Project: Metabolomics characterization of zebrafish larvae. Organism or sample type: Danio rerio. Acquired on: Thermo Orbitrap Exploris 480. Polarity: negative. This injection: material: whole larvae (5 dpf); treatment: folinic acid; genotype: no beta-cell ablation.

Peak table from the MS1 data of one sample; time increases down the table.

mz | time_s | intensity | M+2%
95.025 | 558 | 1.2e5 | -
109.041 | 558 | 1.2e5 | -
392.880 | 558 | 7.3e4 | -
135.042 | 558 | 6.6e4 | -
93.021 | 559 | 1.4e5 | -
294.903 | 559 | 7.7e4 | -
78.959 | 559 | 6.0e4 | -
121.030 | 561 | 2.8e5 | -
406.917 | 561 | 7.4e4 | -
140.986 | 561 | 6.8e4 | -
422.930 | 561 | 5.8e4 | -
434.948 | 562 | 5.0e5 | -
420.932 | 562 | 2.6e5 | -
392.938 | 562 | 1.4e5 | -
308.940 | 562 | 9.7e4 | -
518.909 | 562 | 9.2e4 | -
324.953 | 562 | 8.3e4 | -
280.945 | 562 | 5.7e4 | -
378.922 | 562 | 5.6e4 | -
202.091 | 562 | 5.5e4 | -
322.955 | 562 | 5.2e5 | -
294.960 | 562 | 1.6e5 | -
106.041 | 562 | 1.4e5 | -
502.935 | 562 | 1.3e5 | -
319.956 | 562 | 1.1e5 | -
614.928 | 562 | 5.6e4 | -
112.986 | 563 | 6.2e5 | -
224.978 | 563 | 4.2e5 | -
404.958 | 563 | 4.2e5 | -
516.951 | 563 | 2.7e5 | -
376.964 | 563 | 1.6e5 | -
240.992 | 563 | 1.4e5 | -
598.954 | 563 | 1.2e5 | -
390.943 | 563 | 9.8e4 | -
472.946 | 563 | 9.1e4 | -
584.938 | 563 | 8.5e4 | -
406.957 | 563 | 8.3e4 | -
362.948 | 563 | 7.6e4 | -
474.941 | 563 | 7.4e4 | -
201.026 | 563 | 6.2e4 | -
196.983 | 563 | 6.2e4 | -
276.950 | 563 | 5.6e4 | -
486.961 | 564 | 2.9e5 | -
278.987 | 564 | 2.3e5 | -
568.964 | 564 | 2.0e5 | -
385.985 | 564 | 1.7e5 | -
458.967 | 564 | 1.5e5 | -
680.956 | 564 | 9.0e4 | -
298.932 | 564 | 7.9e4 | -
390.983 | 564 | 7.3e4 | -
186.046 | 564 | 5.6e4 | -
582.980 | 564 | 3.6e5 | -
360.989 | 564 | 2.7e5 | -
374.969 | 564 | 2.5e5 | -
732.971 | 564 | 7.9e4 | -
99.006 | 565 | 4.4e5 | -
664.983 | 565 | 2.7e5 | -
303.982 | 565 | 2.1e5 | -
292.966 | 565 | 2.0e5 | -
442.992 | 565 | 1.8e5 | -
456.972 | 565 | 1.8e5 | -
650.968 | 565 | 1.7e5 | -
239.997 | 565 | 1.5e5 | -
524.996 | 565 | 1.3e5 | -
746.986 | 565 | 1.1e5 | -
346.974 | 565 | 9.2e4 | -
508.964 | 565 | 8.3e4 | -
576.952 | 565 | 7.4e4 | -
770.946 | 565 | 6.4e4 | -
142.017 | 565 | 6.3e4 | -
209.011 | 565 | 6.3e4 | -
371.969 | 565 | 6.0e4 | -
426.962 | 565 | 5.6e4 | -
210.000 | 566 | 2.7e5 | -
217.066 | 566 | 7.7e4 | -
233.155 | 566 | 6.8e4 | -
331.000 | 567 | 1.9e5 | -
191.989 | 567 | 1.1e5 | -
344.979 | 567 | 1.1e5 | -
508.986 | 567 | 5.8e4 | -
263.013 | 568 | 6.2e5 | -
440.998 | 568 | 5.3e5 | -
370.011 | 568 | 5.3e5 | -
634.993 | 568 | 4.0e5 | -
427.019 | 568 | 3.8e5 | -
731.012 | 568 | 3.7e5 | -
141.011 | 568 | 3.4e5 | -
509.022 | 568 | 2.9e5 | -
282.958 | 568 | 2.3e5 | -
783.026 | 568 | 2.2e5 | -
292.002 | 568 | 2.1e5 | -
605.004 | 568 | 2.1e5 | -
273.992 | 568 | 1.7e5 | -
687.007 | 568 | 1.6e5 | -
538.975 | 568 | 1.4e5 | -
821.003 | 568 | 1.2e5 | -
534.017 | 568 | 1.2e5 | -
355.995 | 568 | 1.1e5 | -
123.996 | 568 | 1.1e5 | -
642.980 | 568 | 1.1e5 | -
471.990 | 568 | 1.1e5 | -
467.988 | 568 | 9.4e4 | -
478.974 | 568 | 9.1e4 | -
141.027 | 568 | 9.0e4 | -
135.043 | 568 | 7.8e4 | -
141.061 | 568 | 7.6e4 | -
769.008 | 568 | 7.2e4 | -
472.987 | 568 | 7.2e4 | -
118.016 | 568 | 7.1e4 | -
616.021 | 568 | 6.9e4 | -
124.999 | 568 | 6.8e4 | -
437.998 | 568 | 6.5e4 | -
836.977 | 568 | 6.5e4 | -
268.942 | 568 | 6.4e4 | -
528.967 | 568 | 5.8e4 | -
552.990 | 568 | 5.4e5 | 11
701.023 | 568 | 5.2e5 | -
523.001 | 568 | 3.8e5 | -
797.041 | 568 | 3.2e5 | -
492.990 | 568 | 2.5e5 | -
574.993 | 568 | 2.5e5 | -
716.997 | 568 | 2.4e5 | -
452.014 | 568 | 2.2e5 | -
738.999 | 568 | 1.8e5 | -
813.015 | 568 | 1.4e5 | -
364.961 | 568 | 1.4e5 | -
590.967 | 568 | 1.4e5 | -
560.977 | 568 | 1.2e5 | -
672.970 | 568 | 1.1e5 | -
865.029 | 568 | 1.1e5 | -
620.977 | 568 | 1.0e5 | -
754.974 | 568 | 9.3e4 | -
389.988 | 568 | 9.1e4 | -
591.024 | 568 | 6.3e4 | -
410.987 | 569 | 2.5e5 | -
656.997 | 569 | 2.2e5 | -
879.044 | 569 | 1.7e5 | -
413.003 | 569 | 1.5e5 | -
799.000 | 569 | 1.2e5 | -
236.065 | 569 | 1.1e5 | -
426.982 | 569 | 1.0e5 | -
740.958 | 569 | 8.3e4 | -
112.999 | 569 | 6.5e4 | -
881.003 | 569 | 5.8e4 | -
143.021 | 570 | 5.4e5 | -
110.981 | 570 | 1.8e5 | -
91.030 | 570 | 5.8e4 | -
446.964 | 570 | 9.6e4 | -
495.006 | 570 | 9.4e4 | -
724.984 | 570 | 8.4e4 | -
702.981 | 570 | 6.9e4 | -
806.987 | 570 | 6.6e4 | -
277.987 | 570 | 5.8e4 | -
524.003 | 570 | 5.6e4 | -
359.988 | 570 | 5.5e4 | -
277.995 | 571 | 6.4e4 | -
494.948 | 571 | 6.0e4 | -
93.009 | 572 | 2.2e5 | -
113.981 | 573 | 3.1e5 | -
117.046 | 573 | 1.1e5 | -
262.976 | 573 | 8.8e4 | -
194.989 | 573 | 3.8e5 | -
166.994 | 573 | 8.6e4 | -
181.009 | 574 | 5.6e5 | -
98.025 | 574 | 1.9e5 | -
349.049 | 574 | 1.6e5 | -
267.046 | 574 | 1.6e5 | -
260.976 | 574 | 1.5e5 | -
248.997 | 574 | 1.4e5 | -
431.052 | 574 | 1.1e5 | -
428.977 | 574 | 7.2e4 | -
396.971 | 574 | 6.8e4 | -
417.037 | 574 | 5.6e4 | -
265.075 | 575 | 1.6e5 | -
246.981 | 575 | 6.1e4 | -
121.029 | 575 | 2.9e5 | -
202.066 | 575 | 5.5e4 | -
168.028 | 576 | 7.3e4 | -
299.006 | 576 | 6.5e4 | -
120.032 | 577 | 2.8e5 | -
221.031 | 577 | 1.8e5 | -
119.035 | 577 | 3.7e5 | -
178.973 | 577 | 2.6e5 | -
86.025 | 577 | 6.3e4 | -
96.970 | 578 | 4.5e5 | -
83.025 | 578 | 3.7e5 | -
171.027 | 578 | 2.6e5 | -
109.041 | 578 | 1.2e5 | -
84.991 | 578 | 9.8e4 | -
97.041 | 578 | 8.7e4 | -
165.023 | 578 | 7.4e4 | -
134.047 | 579 | 1.4e5 | -
85.004 | 580 | 5.9e5 | -
194.947 | 585 | 5.6e4 | -
120.032 | 586 | 1.8e5 | -
128.960 | 587 | 7.0e4 | -
88.004 | 588 | 1.1e5 | -
94.981 | 588 | 8.3e4 | -
83.025 | 589 | 2.4e5 | -
98.025 | 589 | 1.1e5 | -
